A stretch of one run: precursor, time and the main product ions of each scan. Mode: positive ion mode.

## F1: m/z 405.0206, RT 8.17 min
149.060 1000 | 105.034 520 | 150.065 105 | 239.001 80 | 212.984 63 | 283.027 61 | 164.985 45 | 402.410 45 | 150.986 42 | 215.996 40 | 148.076 36 | 195.014 35 | 405.027 33 | 257.011 29

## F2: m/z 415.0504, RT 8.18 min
149.061 1000 | 105.034 377 | 413.325 301 | 283.028 278 | 239.000 166 | 150.063 145 | 150.983 91 | 195.011 87 | 177.002 65 | 220.991 64 | 212.986 64 | 240.004 62 | 168.993 60 | 194.976 48

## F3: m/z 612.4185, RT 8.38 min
612.416 1000 | 609.345 254 | 610.349 84 | 337.109 66 | 149.061 33

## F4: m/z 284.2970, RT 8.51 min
284.297 1000 | 208.885 209 | 226.897 209 | 236.880 96 | 190.875 84 | 231.900 57 | 150.985 56 | 209.888 49 | 102.092 48 | 218.869 47 | 88.077 44 | 105.035 43 | 227.893 41 | 228.895 40 | 133.976 39 | 74.062 39 | 113.965 37

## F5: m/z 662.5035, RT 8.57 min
136.062 1000 | 662.499 194 | 337.105 129 | 137.064 81 | 365.132 38 | 149.064 35

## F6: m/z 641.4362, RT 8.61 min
641.439 1000 | 337.106 86 | 117.092 48 | 563.379 43 | 325.198 40 | 639.389 38

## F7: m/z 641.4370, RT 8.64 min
641.436 1000 | 337.105 94

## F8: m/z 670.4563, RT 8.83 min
670.458 1000 | 632.172 175 | 631.167 168 | 337.107 58 | 633.169 50 | 649.188 47 | 447.293 40 | 505.337 31 | 175.134 27 | 591.156 27 | 99.080 25 | 117.093 23 | 639.186 23

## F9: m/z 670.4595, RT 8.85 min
670.459 1000 | 631.160 122 | 632.171 111 | 337.102 65 | 633.171 41 | 447.293 37 | 621.417 36 | 389.250 35 | 157.107 30 | 311.292 30 | 505.333 27 | 365.138 25 | 649.167 25

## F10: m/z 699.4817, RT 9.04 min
699.482 1000 | 117.090 49 | 337.103 33 | 505.339 27 | 389.257 26 | 447.293 26 | 563.380 26 | 184.075 23 | 285.008 23 | 175.136 22 | 621.421 22 | 313.201 21 | 157.106 20 | 233.175 19

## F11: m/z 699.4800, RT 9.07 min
699.477 1000 | 505.336 37 | 184.073 30 | 563.383 30 | 389.250 29 | 175.134 25 | 661.172 25 | 621.440 25

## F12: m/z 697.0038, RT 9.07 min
117.091 1000 | 337.104 530 | 505.335 397 | 389.243 380

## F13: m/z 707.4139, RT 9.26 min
337.105 1000 | 365.137 569 | 338.108 222 | 366.139 151 | 393.299 39 | 115.076 34 | 117.090 32 | 367.146 24 | 157.121 18 | 184.070 18 | 339.114 17 | 233.178 17 | 99.083 15 | 101.096 13 | 367.275 13 | 137.106 12

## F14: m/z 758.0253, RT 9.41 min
758.021 1000 | 184.074 296 | 445.235 63 | 337.108 55 | 505.339 52 | 186.125 47 | 621.418 46 | 99.079 36 | 117.093 35 | 447.289 32 | 175.136 31 | 313.203 24 | 446.240 24 | 756.520 23 | 389.255 23

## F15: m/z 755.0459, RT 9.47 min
184.075 1000 | 389.248 676 | 445.238 532 | 447.296 529 | 157.121 500 | 117.090 494 | 175.133 455 | 505.332 449 | 337.101 346 | 563.376 324 | 186.124 314 | 233.179 311 | 622.433 279 | 621.436 244 | 679.468 244

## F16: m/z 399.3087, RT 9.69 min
399.308 1000 | 115.963 152 | 125.101 59

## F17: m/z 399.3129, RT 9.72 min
399.310 1000 | 115.963 156 | 133.974 93 | 116.973 88 | 397.294 59

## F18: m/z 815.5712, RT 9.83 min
815.564 1000 | 337.106 126 | 563.376 57 | 447.294 57 | 389.253 52 | 157.106 51 | 186.125 43 | 679.464 37 | 505.336 37 | 737.501 36 | 117.091 31 | 621.431 30 | 175.133 30 | 184.075 30 | 622.421 29 | 795.554 25 | 338.114 22

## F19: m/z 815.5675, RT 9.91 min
815.564 1000 | 337.105 155 | 447.290 78 | 563.382 76 | 679.461 69 | 621.421 56 | 186.126 53

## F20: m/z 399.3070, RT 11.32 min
399.308 1000 | 352.678 119 | 133.976 36 | 353.183 32 | 397.293 31 | 105.033 30 | 116.972 29 | 147.118 28 | 115.963 28

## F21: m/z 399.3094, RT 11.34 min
399.310 1000 | 352.682 138 | 115.961 60 | 133.970 52 | 116.971 49 | 248.071 38

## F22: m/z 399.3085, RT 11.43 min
399.309 1000 | 115.964 122 | 133.974 63

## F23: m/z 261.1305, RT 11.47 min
261.132 1000 | 170.994 194 | 228.895 153 | 115.964 99 | 194.014 94 | 116.973 78 | 259.115 76 | 230.880 70 | 246.908 69 | 191.039 65 | 190.987 58 | 180.991 51 | 210.882 50

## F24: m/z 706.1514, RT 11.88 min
365.137 1000 | 706.152 566 | 366.139 208 | 496.334 51 | 157.107 44 | 389.254 43 | 447.288 43

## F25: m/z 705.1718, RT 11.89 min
365.136 1000 | 366.139 259 | 389.256 65 | 438.287 54 | 621.413 47

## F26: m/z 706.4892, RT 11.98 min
365.136 1000 | 706.485 524 | 366.137 184 | 175.132 61 | 447.292 51 | 365.088 36 | 117.095 34 | 409.767 34 | 467.309 33 | 467.815 33 | 679.457 32 | 367.141 32

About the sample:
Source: Homo sapiens
Acquired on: maXis
Preparation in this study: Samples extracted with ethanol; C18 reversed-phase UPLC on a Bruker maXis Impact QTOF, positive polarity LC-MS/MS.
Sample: clinical group: healthy late preterm infant; method: C18 RP-UPLC maXis Impact positive mode; material: feces
Accession: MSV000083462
